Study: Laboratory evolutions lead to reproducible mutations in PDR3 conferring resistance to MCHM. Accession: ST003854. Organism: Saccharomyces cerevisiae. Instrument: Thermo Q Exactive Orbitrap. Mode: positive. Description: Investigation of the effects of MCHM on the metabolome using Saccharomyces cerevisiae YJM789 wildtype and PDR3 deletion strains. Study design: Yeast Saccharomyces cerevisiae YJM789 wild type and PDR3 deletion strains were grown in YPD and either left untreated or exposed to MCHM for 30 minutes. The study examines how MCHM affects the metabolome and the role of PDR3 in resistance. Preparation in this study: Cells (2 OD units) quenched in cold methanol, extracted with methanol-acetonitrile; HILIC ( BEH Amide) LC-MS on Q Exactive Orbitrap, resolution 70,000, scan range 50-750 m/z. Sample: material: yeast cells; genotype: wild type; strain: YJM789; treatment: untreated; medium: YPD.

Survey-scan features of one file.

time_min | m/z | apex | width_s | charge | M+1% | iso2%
0.88 | 302.305 | 9.9e4 | 10 | - | - | -
0.88 | 311.147 | 9.1e4 | 10 | - | - | -
0.88 | 316.151 | 9.1e4 | 5 | - | - | -
0.88 | 362.217 | 8.4e4 | 7 | - | - | -
0.88 | 378.358 | 8.0e4 | 10 | - | - | -
0.89 | 144.081 | 7.8e5 | 5 | - | - | -
0.89 | 161.108 | 7.2e5 | 5 | - | - | -
0.89 | 160.108 | 4.8e5 | 5 | - | - | -
0.89 | 164.093 | 4.0e5 | 4 | - | - | -
0.89 | 379.159 | 3.3e5 | 9 | - | - | -
0.89 | 231.113 | 2.3e5 | 8 | - | - | -
0.89 | 346.223 | 2.1e5 | 10 | - | - | -
0.89 | 225.124 | 1.8e5 | 10 | - | - | -
0.89 | 392.264 | 1.8e5 | 14 | - | - | -
0.89 | 191.082 | 1.5e5 | 5 | - | - | -
0.89 | 119.061 | 1.4e5 | 5 | - | - | -
0.89 | 711.393 | 1.2e5 | 10 | - | - | -
0.89 | 453.167 | 1.2e5 | 8 | - | - | -
0.89 | 390.187 | 1.2e5 | 7 | - | - | -
0.89 | 289.154 | 1.2e5 | 6 | - | - | -
0.89 | 376.233 | 1.0e5 | 14 | - | - | -
0.89 | 329.230 | 8.7e4 | 10 | - | - | -
0.89 | 414.326 | 8.6e4 | 7 | - | - | -
0.89 | 365.157 | 8.1e4 | 6 | - | - | -
0.89 | 355.282 | 7.9e4 | 8 | - | - | -
0.89 | 131.163 | 7.9e4 | 10 | - | - | -
0.89 | 410.275 | 6.6e4 | 6 | - | - | -
0.91 | 102.092 | 8.0e5 | 42 | - | - | -
0.91 | 85.077 | 7.6e5 | 7 | - | - | -
0.91 | 156.113 | 5.9e5 | 6 | - | - | -
0.91 | 174.124 | 5.5e5 | 5 | - | - | -
0.91 | 100.088 | 5.1e5 | 5 | - | - | -
0.91 | 137.071 | 4.9e5 | 4 | - | - | -
0.91 | 125.071 | 2.0e5 | 8 | - | - | -
0.91 | 329.157 | 1.8e5 | 14 | - | - | -
0.91 | 246.207 | 1.6e5 | 6 | - | - | -
0.91 | 228.098 | 1.5e5 | 5 | - | - | -
0.91 | 548.379 | 1.2e5 | 10 | - | - | -
0.92 | 158.154 | 4.1e5 | 8 | - | - | -
0.92 | 127.087 | 1.8e5 | 13 | - | - | -
0.92 | 221.015 | 1.7e5 | 4 | - | - | -
0.92 | 284.124 | 1.6e5 | 6 | - | - | -
0.92 | 313.234 | 1.2e5 | 21 | - | - | -
0.92 | 364.233 | 1.2e5 | 11 | - | - | -
0.92 | 296.244 | 1.0e5 | 8 | - | - | -
0.92 | 418.244 | 9.8e4 | 10 | - | - | -
0.92 | 155.107 | 7.4e4 | 4 | - | - | -
0.92 | 336.202 | 7.2e4 | 6 | - | - | -
0.93 | 184.097 | 9.4e5 | 4 | - | - | -
0.93 | 194.068 | 9.3e5 | 5 | - | - | -
0.93 | 191.049 | 9.2e5 | 4 | - | - | -
0.93 | 177.051 | 4.8e5 | 6 | - | - | -
0.93 | 152.071 | 2.6e5 | 6 | - | - | -
0.93 | 258.109 | 2.5e5 | 9 | - | - | -
0.93 | 117.103 | 2.1e5 | 10 | - | - | -
0.93 | 154.038 | 1.6e5 | 3 | - | - | -
0.93 | 437.193 | 1.5e5 | 10 | - | - | -
0.93 | 314.085 | 1.3e5 | 13 | - | - | -
0.93 | 340.223 | 1.2e5 | 6 | - | - | -
0.93 | 318.191 | 9.1e4 | 10 | - | - | -
0.95 | 172.072 | 2.1e6 | 4 | - | - | -
0.95 | 81.034 | 1.1e6 | 4 | - | - | -
0.95 | 98.061 | 4.0e5 | 5 | - | - | -
0.95 | 252.013 | 3.8e5 | 4 | - | - | -
0.95 | 141.999 | 3.6e5 | 4 | - | - | -
0.95 | 205.098 | 2.3e5 | 6 | - | - | -
0.95 | 146.093 | 2.0e5 | 5 | - | - | -
0.95 | 82.946 | 1.5e5 | 18 | - | - | -
0.95 | 283.072 | 1.4e5 | 3 | - | - | -
0.95 | 358.161 | 1.2e5 | 8 | - | - | -
0.95 | 602.463 | 1.1e5 | 11 | - | - | -
0.95 | 140.082 | 9.9e4 | 6 | - | - | -
0.96 | 164.057 | 1.4e6 | 5 | - | - | -
0.96 | 210.113 | 5.3e5 | 5 | - | - | -
0.96 | 201.233 | 2.5e5 | 6 | - | - | -
0.96 | 186.039 | 2.4e5 | 5 | - | - | -
0.96 | 194.104 | 2.3e5 | 3 | - | - | -
0.96 | 247.093 | 2.3e5 | 5 | - | - | -
0.96 | 167.082 | 1.5e5 | 7 | - | - | -
0.96 | 151.087 | 1.3e5 | 17 | - | - | -
0.96 | 418.146 | 1.2e5 | 6 | - | - | -
0.96 | 187.072 | 1.1e5 | 6 | - | - | -
0.96 | 141.091 | 9.2e4 | 6 | - | - | -
0.96 | 292.129 | 8.2e4 | 3 | - | - | -
0.97 | 259.093 | 1.8e6 | 6 | 1 | 10 | 19
0.97 | 169.097 | 5.8e5 | 8 | - | - | -
0.97 | 282.120 | 5.3e5 | 4 | - | - | -
0.97 | 205.065 | 4.9e5 | 4 | - | - | -
0.97 | 303.057 | 2.7e5 | 6 | - | - | -
0.97 | 158.118 | 1.6e5 | 19 | - | - | -
0.97 | 171.113 | 1.3e5 | 14 | - | - | -
0.97 | 161.071 | 1.1e5 | 7 | - | - | -
0.97 | 239.225 | 1.1e5 | 10 | - | - | -
0.97 | 397.220 | 8.6e4 | 11 | - | - | -
0.97 | 69.046 | 7.8e4 | 3 | - | - | -
0.99 | 217.082 | 8.1e5 | 5 | - | - | -
0.99 | 96.045 | 8.0e5 | 4 | - | - | -
0.99 | 188.128 | 5.6e5 | 6 | - | - | -
0.99 | 186.088 | 3.9e5 | 4 | - | - | -
0.99 | 169.061 | 2.7e5 | 3 | - | - | -
0.99 | 272.161 | 1.5e5 | 5 | - | - | -
0.99 | 261.046 | 1.5e5 | 3 | - | - | -
0.99 | 299.085 | 1.3e5 | 4 | - | - | -
0.99 | 141.066 | 1.2e5 | 13 | - | - | -
0.99 | 199.072 | 1.1e5 | 3 | - | - | -
0.99 | 254.150 | 1.0e5 | 5 | - | - | -
1.00 | 58.066 | 2.0e6 | 2 | - | - | -
1.00 | 216.098 | 6.1e5 | 4 | - | - | -
1.00 | 91.006 | 3.7e5 | 8 | - | - | -
1.00 | 277.104 | 3.3e5 | 7 | - | - | -
1.00 | 493.229 | 2.2e5 | 8 | - | - | -
1.00 | 462.196 | 2.1e5 | 7 | - | - | -
1.00 | 105.039 | 1.2e5 | 12 | - | - | -
1.00 | 136.076 | 1.1e5 | 5 | - | - | -
1.01 | 196.097 | 1.5e6 | 5 | 1 | 8 | -
1.01 | 118.068 | 7.8e5 | 3 | - | - | -
1.01 | 175.087 | 6.7e5 | 5 | - | - | -
1.01 | 440.214 | 6.3e5 | 6 | 1 | 21 | -
1.01 | 154.086 | 5.6e5 | 8 | - | - | -
1.01 | 80.949 | 4.2e5 | 17 | - | - | -
1.01 | 284.080 | 1.0e5 | 8 | - | - | -
1.01 | 142.123 | 1.0e5 | 4 | - | - | -
1.03 | 243.113 | 1.5e6 | 6 | 1 | 14 | -
1.03 | 245.161 | 8.1e5 | 5 | - | - | -
1.03 | 219.207 | 7.8e5 | 6 | - | - | -
1.03 | 313.176 | 6.3e5 | 4 | - | - | -
1.03 | 263.197 | 3.1e5 | 5 | - | - | -
1.03 | 360.192 | 2.4e5 | 4 | - | - | -
1.03 | 184.108 | 2.2e5 | 4 | - | - | -
1.03 | 191.176 | 2.2e5 | 6 | - | - | -
1.03 | 168.102 | 1.9e5 | 5 | - | - | -
1.03 | 202.155 | 1.6e5 | 4 | - | - | -
1.04 | 119.084 | 2.0e6 | 6 | 1 | 8 | -
1.04 | 59.074 | 1.9e6 | 6 | - | - | -
1.04 | 119.093 | 6.2e5 | 5 | - | - | -
1.04 | 84.058 | 5.4e5 | 8 | - | - | -
1.04 | 321.202 | 4.4e5 | 9 | - | - | -
1.04 | 537.169 | 4.2e5 | 4 | - | - | -
1.04 | 216.981 | 3.6e5 | 22 | - | - | -
1.04 | 133.530 | 3.1e5 | 14 | - | - | -
1.04 | 174.113 | 3.1e5 | 7 | - | - | -
1.04 | 157.046 | 2.9e5 | 12 | - | - | -
1.04 | 199.087 | 2.9e5 | 4 | - | - | -
1.04 | 332.097 | 2.9e5 | 4 | - | - | -
1.04 | 138.043 | 2.9e5 | 5 | - | - | -
1.04 | 273.121 | 2.8e5 | 9 | - | - | -
1.04 | 121.975 | 2.7e5 | 17 | - | - | -
1.04 | 408.149 | 2.6e5 | 3 | - | - | -
1.04 | 236.163 | 2.5e5 | 4 | - | - | -
1.04 | 215.984 | 2.4e5 | 17 | - | - | -
1.04 | 221.186 | 2.3e5 | 14 | - | - | -
1.04 | 270.085 | 1.9e5 | 3 | - | - | -
1.04 | 198.027 | 1.8e5 | 7 | - | - | -
1.04 | 252.007 | 1.6e5 | 4 | - | - | -
1.04 | 174.957 | 1.4e5 | 7 | - | - | -
1.04 | 178.073 | 1.3e5 | 6 | - | - | -
1.04 | 216.171 | 1.2e5 | 12 | - | - | -
1.04 | 289.041 | 1.2e5 | 6 | - | - | -
1.04 | 185.988 | 1.1e5 | 5 | - | - | -
1.04 | 501.376 | 8.9e4 | 6 | - | - | -
1.05 | 112.018 | 2.6e6 | 18 | - | - | -
1.05 | 245.077 | 7.9e5 | 5 | - | - | -
1.05 | 91.006 | 6.2e5 | 22 | - | - | -
1.05 | 132.035 | 5.8e5 | 13 | - | - | -
1.05 | 307.044 | 4.7e5 | 5 | - | - | -
1.05 | 346.234 | 4.7e5 | 3 | - | - | -
1.05 | 70.066 | 3.8e5 | 4 | - | - | -
1.05 | 132.033 | 3.6e5 | 15 | - | - | -
1.05 | 133.033 | 3.6e5 | 6 | - | - | -
1.05 | 141.984 | 2.2e5 | 16 | - | - | -
1.05 | 91.505 | 2.1e5 | 21 | - | - | -
1.05 | 120.026 | 1.9e5 | 10 | - | - | -
1.05 | 217.980 | 1.8e5 | 14 | - | - | -
1.05 | 428.178 | 1.6e5 | 4 | - | - | -
1.05 | 258.145 | 1.6e5 | 5 | - | - | -
1.05 | 106.040 | 1.4e5 | 57 | - | - | -
1.05 | 288.119 | 1.2e5 | 3 | - | - | -
1.05 | 123.972 | 1.0e5 | 12 | - | - | -
1.05 | 134.118 | 9.8e4 | 9 | - | - | -
1.07 | 132.531 | 2.4e6 | 14 | - | - | -
1.07 | 455.214 | 6.0e5 | 5 | - | - | -
1.07 | 191.150 | 4.3e5 | 6 | - | - | -
1.07 | 477.196 | 2.2e5 | 5 | - | - | -
1.07 | 118.076 | 2.1e5 | 7 | - | - | -
1.07 | 329.146 | 2.0e5 | 3 | - | - | -
1.07 | 218.979 | 1.3e5 | 18 | - | - | -
1.07 | 124.040 | 1.3e5 | 26 | - | - | -
1.07 | 114.017 | 1.3e5 | 6 | - | - | -
1.07 | 274.171 | 1.0e5 | 8 | - | - | -
1.07 | 157.097 | 1.0e5 | 3 | - | - | -
1.08 | 355.161 | 1.1e6 | 4 | - | - | -
1.08 | 209.059 | 4.0e5 | 3 | - | - | -
1.08 | 328.150 | 3.0e5 | 3 | - | - | -
1.08 | 192.033 | 2.3e5 | 3 | - | - | -
1.08 | 64.018 | 2.2e5 | 14 | - | - | -
1.08 | 743.194 | 1.8e5 | 6 | - | - | -
1.08 | 183.010 | 1.0e5 | 8 | - | - | -
1.09 | 406.172 | 6.9e5 | 4 | - | - | -
1.09 | 176.067 | 4.0e5 | 4 | - | - | -
1.09 | 319.114 | 3.1e5 | 3 | - | - | -
1.09 | 263.088 | 2.9e5 | 3 | - | - | -
1.09 | 454.230 | 2.8e5 | 3 | - | - | -
1.09 | 550.251 | 2.4e5 | 4 | - | - | -
1.09 | 414.199 | 1.3e5 | 6 | - | - | -
1.09 | 89.071 | 1.2e5 | 18 | - | - | -
1.09 | 176.140 | 1.0e5 | 10 | - | - | -
1.09 | 236.999 | 9.5e4 | 3 | - | - | -
1.09 | 556.442 | 9.5e4 | 6 | - | - | -
1.11 | 184.986 | 1.7e6 | 24 | - | - | -
1.11 | 254.077 | 1.2e6 | 4 | - | - | -
1.11 | 186.981 | 6.7e5 | 23 | - | - | -
1.11 | 226.012 | 6.7e5 | 24 | - | - | -
1.11 | 145.170 | 6.6e5 | 30 | - | - | -
1.11 | 90.508 | 5.2e5 | 17 | - | - | -
1.11 | 139.988 | 5.0e5 | 21 | - | - | -
1.11 | 237.087 | 4.5e5 | 3 | - | - | -
1.11 | 173.079 | 3.5e5 | 30 | - | - | -
1.11 | 299.160 | 3.2e5 | 4 | - | - | -
1.11 | 279.192 | 3.1e5 | 8 | - | - | -
1.11 | 181.015 | 2.8e5 | 24 | - | - | -
1.11 | 184.083 | 2.7e5 | 3 | - | - | -
1.11 | 407.239 | 2.5e5 | 6 | - | - | -
1.11 | 375.188 | 1.7e5 | 3 | - | - | -
1.11 | 326.254 | 1.4e5 | 8 | - | - | -
1.11 | 270.316 | 1.3e5 | 12 | - | - | -
1.11 | 207.159 | 1.1e5 | 9 | - | - | -
1.11 | 532.291 | 9.9e4 | 12 | - | - | -
1.11 | 373.220 | 8.4e4 | 10 | - | - | -
1.12 | 263.139 | 2.4e6 | 4 | 1 | 18 | -
1.12 | 118.066 | 2.1e6 | 5 | 1 | 11 | 5
1.12 | 377.145 | 1.5e6 | 4 | 1 | 15 | -
1.12 | 93.071 | 1.1e6 | 5 | - | - | -
1.12 | 103.055 | 9.1e5 | 5 | - | - | -
1.12 | 179.118 | 8.4e5 | 5 | - | - | -
1.12 | 182.082 | 7.5e5 | 5 | - | - | -
1.12 | 144.081 | 6.7e5 | 5 | - | - | -
1.12 | 162.092 | 5.9e5 | 5 | - | - | -
1.12 | 369.298 | 5.9e5 | 52 | 1 | 17 | -
1.12 | 91.055 | 5.4e5 | 5 | - | - | -
1.12 | 77.039 | 4.8e5 | 4 | - | - | -
1.12 | 399.128 | 3.5e5 | 3 | - | - | -
1.12 | 388.254 | 1.7e5 | 29 | - | - | -
1.12 | 401.266 | 1.6e5 | 22 | - | - | -
1.12 | 199.181 | 1.4e5 | 18 | - | - | -
1.12 | 218.108 | 1.4e5 | 10 | - | - | -
1.12 | 200.238 | 1.4e5 | 15 | - | - | -
1.12 | 318.279 | 1.3e5 | 19 | - | - | -
1.12 | 271.152 | 1.3e5 | 22 | - | - | -
1.12 | 553.299 | 1.3e5 | 4 | - | - | -
1.12 | 399.308 | 1.2e5 | 23 | - | - | -
1.12 | 112.051 | 1.2e5 | 23 | - | - | -
1.12 | 172.976 | 1.2e5 | 14 | - | - | -
1.12 | 207.018 | 1.1e5 | 10 | - | - | -
1.13 | 298.115 | 9.0e5 | 4 | - | - | -
1.13 | 57.046 | 4.7e5 | 19 | - | - | -
1.13 | 113.017 | 3.8e5 | 14 | - | - | -
1.13 | 230.114 | 3.4e5 | 4 | - | - | -
1.13 | 286.311 | 2.5e5 | 20 | - | - | -
1.13 | 356.145 | 1.8e5 | 3 | - | - | -
1.13 | 375.345 | 1.1e5 | 10 | - | - | -
1.15 | 393.223 | 8.0e5 | 4 | - | - | -
1.15 | 100.012 | 4.7e5 | 26 | - | - | -
1.15 | 152.057 | 4.4e5 | 5 | - | - | -
1.15 | 176.128 | 4.2e5 | 4 | - | - | -
1.15 | 230.077 | 4.0e5 | 3 | - | - | -
1.15 | 232.155 | 1.7e5 | 24 | - | - | -
1.15 | 300.290 | 1.6e5 | 19 | - | - | -
1.16 | 223.989 | 3.2e5 | 23 | - | - | -
1.16 | 228.008 | 2.5e5 | 26 | - | - | -
1.16 | 469.204 | 2.2e5 | 11 | - | - | -
1.16 | 323.091 | 2.1e5 | 7 | - | - | -
1.16 | 211.109 | 1.6e5 | 22 | - | - | -
1.16 | 248.174 | 1.4e5 | 4 | - | - | -
1.16 | 491.186 | 1.1e5 | 5 | - | - | -
1.16 | 235.202 | 1.1e5 | 5 | - | - | -
1.16 | 443.298 | 1.0e5 | 11 | - | - | -
1.16 | 262.180 | 1.0e5 | 11 | - | - | -
1.17 | 258.109 | 2.4e6 | 3 | - | - | -
1.17 | 58.066 | 1.9e6 | 6 | - | - | -
1.17 | 264.108 | 1.2e6 | 4 | 1 | 18 | -
1.17 | 285.083 | 7.7e5 | 3 | - | - | -
1.17 | 153.041 | 5.0e5 | 6 | - | - | -
1.17 | 280.091 | 3.7e5 | 3 | - | - | -
1.17 | 202.083 | 3.1e5 | 5 | - | - | -
1.17 | 248.088 | 2.7e5 | 3 | - | - | -
1.17 | 138.078 | 2.6e5 | 14 | - | - | -
1.17 | 106.951 | 2.4e5 | 17 | - | - | -
1.17 | 527.246 | 1.9e5 | 6 | - | - | -
1.17 | 426.197 | 1.5e5 | 3 | - | - | -
1.17 | 233.079 | 1.2e5 | 15 | - | - | -
1.19 | 314.085 | 1.1e6 | 5 | 1 | 11 | -
1.19 | 244.093 | 1.0e6 | 6 | - | - | -
1.19 | 245.077 | 7.1e5 | 4 | - | - | -
1.19 | 277.085 | 3.8e5 | 5 | - | - | -
1.19 | 425.192 | 3.0e5 | 3 | - | - | -
1.19 | 256.082 | 2.8e5 | 6 | - | - | -
1.19 | 336.067 | 2.8e5 | 6 | - | - | -
1.19 | 359.157 | 2.6e5 | 4 | - | - | -
1.19 | 238.071 | 2.3e5 | 5 | - | - | -
1.19 | 316.114 | 1.9e5 | 6 | - | - | -
1.19 | 130.065 | 1.3e5 | 29 | - | - | -
1.20 | 379.208 | 6.8e5 | 3 | - | - | -
1.20 | 346.234 | 2.7e5 | 4 | - | - | -
1.20 | 328.321 | 1.6e5 | 18 | - | - | -
1.20 | 330.337 | 1.6e5 | 17 | - | - | -
1.20 | 176.071 | 1.2e5 | 10 | - | - | -
1.20 | 134.081 | 1.0e5 | 12 | - | - | -
1.20 | 302.196 | 1.0e5 | 5 | - | - | -
1.20 | 149.024 | 9.3e4 | 6 | - | - | -
1.21 | 391.208 | 8.7e5 | 4 | - | - | -
1.21 | 274.274 | 4.8e5 | 18 | - | - | -
1.21 | 211.144 | 3.3e5 | 14 | - | - | -
1.23 | 384.115 | 2.1e6 | 3 | - | - | -
1.23 | 175.087 | 1.6e6 | 9 | 1 | 10 | -
1.23 | 185.984 | 1.5e6 | 18 | - | - | -
1.23 | 156.113 | 3.5e5 | 6 | - | - | -
1.23 | 201.984 | 2.5e5 | 6 | - | - | -
1.23 | 222.097 | 2.0e5 | 6 | - | - | -
1.23 | 102.132 | 1.5e5 | 6 | - | - | -
1.23 | 445.192 | 1.4e5 | 3 | - | - | -
1.23 | 175.955 | 1.4e5 | 14 | - | - | -
1.23 | 314.342 | 1.2e5 | 11 | - | - | -
1.23 | 246.243 | 1.1e5 | 5 | - | - | -
1.23 | 184.145 | 1.0e5 | 6 | - | - | -
1.24 | 456.209 | 3.8e5 | 3 | - | - | -
1.24 | 90.977 | 3.7e5 | 15 | - | - | -
1.24 | 110.522 | 3.2e5 | 15 | - | - | -
1.24 | 158.191 | 1.3e5 | 12 | - | - | -
1.24 | 132.003 | 1.3e5 | 11 | - | - | -
1.24 | 385.271 | 1.1e5 | 7 | - | - | -
1.24 | 116.082 | 1.0e5 | 14 | - | - | -
1.25 | 182.082 | 9.1e5 | 6 | - | - | -
1.25 | 279.171 | 8.7e5 | 7 | 1 | 14 | -
1.25 | 340.261 | 7.0e5 | 14 | - | - | -
1.25 | 216.098 | 6.6e5 | 4 | - | - | -
1.25 | 150.078 | 5.1e5 | 6 | - | - | -
1.25 | 252.109 | 4.5e5 | 4 | - | - | -
1.25 | 357.240 | 2.5e5 | 18 | - | - | -
1.25 | 145.109 | 2.3e5 | 16 | - | - | -
1.25 | 199.072 | 1.9e5 | 3 | - | - | -
1.25 | 150.092 | 1.1e5 | 6 | - | - | -
1.25 | 358.368 | 9.7e4 | 11 | - | - | -
1.27 | 118.066 | 1.9e6 | 9 | 1 | 9 | -
1.27 | 93.071 | 1.1e6 | 8 | - | - | -
1.27 | 103.055 | 8.9e5 | 6 | - | - | -
1.27 | 74.072 | 5.0e5 | 8 | - | - | -
1.27 | 139.089 | 4.4e5 | 6 | - | - | -
1.27 | 125.071 | 4.4e5 | 11 | - | - | -
1.27 | 227.010 | 3.0e5 | 18 | - | - | -
1.27 | 198.160 | 3.0e5 | 9 | - | - | -
1.27 | 141.139 | 1.9e5 | 17 | - | - | -
1.27 | 302.305 | 1.8e5 | 18 | - | - | -
1.27 | 83.071 | 1.7e5 | 29 | - | - | -
1.27 | 64.018 | 1.5e5 | 12 | - | - | -
1.27 | 131.163 | 1.5e5 | 10 | - | - | -
1.27 | 120.102 | 1.0e5 | 5 | - | - | -
1.28 | 274.104 | 1.5e6 | 4 | - | - | -
1.28 | 302.099 | 8.2e5 | 3 | - | - | -
1.28 | 179.118 | 6.2e5 | 10 | - | - | -
1.28 | 552.296 | 3.7e5 | 8 | 1 | 41 | -
1.28 | 140.082 | 3.4e5 | 8 | - | - | -
1.28 | 61.042 | 2.4e5 | 13 | - | - | -
1.28 | 404.256 | 1.7e5 | 6 | - | - | -
1.28 | 275.258 | 1.6e5 | 22 | - | - | -
1.28 | 303.170 | 1.1e5 | 6 | - | - | -
1.28 | 115.087 | 1.1e5 | 7 | - | - | -
1.28 | 174.113 | 9.4e4 | 3 | - | - | -
1.29 | 126.055 | 1.4e6 | 10 | - | - | -
1.29 | 118.123 | 1.3e6 | 16 | - | - | -
1.29 | 182.985 | 1.3e6 | 13 | - | - | -
1.29 | 307.122 | 3.1e5 | 6 | - | - | -
1.29 | 130.092 | 2.6e5 | 7 | - | - | -
1.29 | 286.176 | 2.4e5 | 4 | - | - | -
1.29 | 224.012 | 2.2e5 | 15 | - | - | -
1.29 | 113.108 | 1.5e5 | 17 | - | - | -
1.29 | 523.325 | 1.2e5 | 6 | - | - | -
1.29 | 141.959 | 1.2e5 | 5 | - | - | -
1.31 | 470.225 | 2.3e6 | 4 | - | - | -
1.31 | 171.186 | 2.0e6 | 7 | 1 | 11 | -
1.31 | 259.006 | 6.8e5 | 3 | - | - | -
1.31 | 492.207 | 5.2e5 | 4 | - | - | -
1.31 | 255.171 | 4.3e5 | 6 | - | - | -
1.31 | 149.071 | 4.2e5 | 10 | - | - | -
1.31 | 75.094 | 2.5e5 | 10 | - | - | -
1.31 | 160.026 | 2.4e5 | 12 | - | - | -
1.31 | 169.170 | 2.3e5 | 13 | - | - | -
1.31 | 548.403 | 1.9e5 | 18 | - | - | -
1.31 | 116.144 | 1.5e5 | 14 | - | - | -
1.31 | 241.101 | 1.4e5 | 6 | - | - | -
1.31 | 145.097 | 1.4e5 | 5 | - | - | -
1.31 | 85.068 | 1.3e5 | 10 | - | - | -
1.31 | 146.154 | 1.3e5 | 10 | - | - | -
1.31 | 152.071 | 1.2e5 | 6 | - | - | -
1.31 | 134.118 | 1.2e5 | 10 | - | - | -
1.31 | 487.360 | 9.9e4 | 5 | - | - | -
1.31 | 141.091 | 8.9e4 | 6 | - | - | -
1.32 | 100.113 | 1.8e6 | 12 | 1 | 9 | -
1.32 | 131.095 | 6.7e5 | 5 | - | - | -
1.32 | 178.123 | 6.0e5 | 18 | - | - | -
1.32 | 229.093 | 4.5e5 | 3 | - | - | -
